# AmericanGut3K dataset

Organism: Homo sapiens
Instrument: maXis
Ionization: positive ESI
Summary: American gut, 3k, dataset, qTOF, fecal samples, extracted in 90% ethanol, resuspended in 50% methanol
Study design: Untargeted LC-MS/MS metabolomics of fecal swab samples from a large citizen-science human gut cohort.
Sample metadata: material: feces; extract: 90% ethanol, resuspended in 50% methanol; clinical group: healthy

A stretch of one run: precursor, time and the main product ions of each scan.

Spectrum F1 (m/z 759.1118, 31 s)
- above 30% of base peak: 622.0307,138.0897
- 10-30%: 121.0647
- below 10%: 623.0304,540.0069,139.0923,558.0096,477.9816,246.9206,621.9338,122.0640,475.9907,285.9482,373.9644

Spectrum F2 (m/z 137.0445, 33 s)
- above 30% of base peak: 121.0641,137.0462
- 10-30%: 93.0787
- below 10%: 87.0536,91.0509

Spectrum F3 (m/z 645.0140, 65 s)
- above 30% of base peak: 643.2370
- 10-30%: 583.0692,268.9724,304.8928,426.2716,642.5078,553.1797,537.2450,554.8320,243.0625,634.5524,622.0155,643.0739,248.9470

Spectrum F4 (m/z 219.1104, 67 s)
- above 30% of base peak: 217.1039
- 10-30%: 219.1103,176.9363,195.0123,194.9403,184.9604,171.0232,206.0049,100.9703,136.9207,193.9508

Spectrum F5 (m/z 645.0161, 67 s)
- above 30% of base peak: 645.0086,643.2417,152.0579,270.9179
- 10-30%: 509.1143,642.5286,414.1151,505.9309,224.9281,566.1937,407.9775,582.0161,631.8850,555.1242

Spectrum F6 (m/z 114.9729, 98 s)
- above 30% of base peak: 90.9464,79.0522

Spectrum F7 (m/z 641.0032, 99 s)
- above 30% of base peak: 641.0050,274.9497,520.0117,415.9688,528.9543,404.8191,603.0104,622.0258,163.0031,311.9578,558.0675,601.3463,575.9884,481.9796

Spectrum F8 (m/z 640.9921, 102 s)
- above 30% of base peak: 279.1541,399.3994,311.9517,366.8222,537.3547,595.0380,421.8728,252.9357,602.0388,290.8809,603.0342,623.0375,637.9763,228.9920

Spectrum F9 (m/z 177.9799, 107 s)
- above 30% of base peak: 119.0499,130.9985,167.0188,112.9899,155.9735,92.0610
- 10-30%: 149.0107,95.0161,128.9482,116.0752,159.0570,160.0359,171.0129,84.9583

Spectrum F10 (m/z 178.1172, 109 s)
- above 30% of base peak: 178.1208
- 10-30%: 119.0492,167.0207
- below 10%: 91.0542,131.0072,158.9557,121.0903,153.9702,113.0190

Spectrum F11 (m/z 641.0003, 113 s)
- above 30% of base peak: 641.0074,615.1129,319.0374,523.7983,574.9455,554.1036,542.9135,320.9833
- 10-30%: 303.0717,418.5069,556.9450,221.1077,331.9529,352.9407

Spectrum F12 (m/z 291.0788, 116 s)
- above 30% of base peak: 289.0885
- 10-30%: 221.0704,289.1756,234.9509,247.1197
- below 10%: 274.2061,275.0350,227.2029,265.0915,207.0564,262.9008,98.0646,152.9919,221.0263
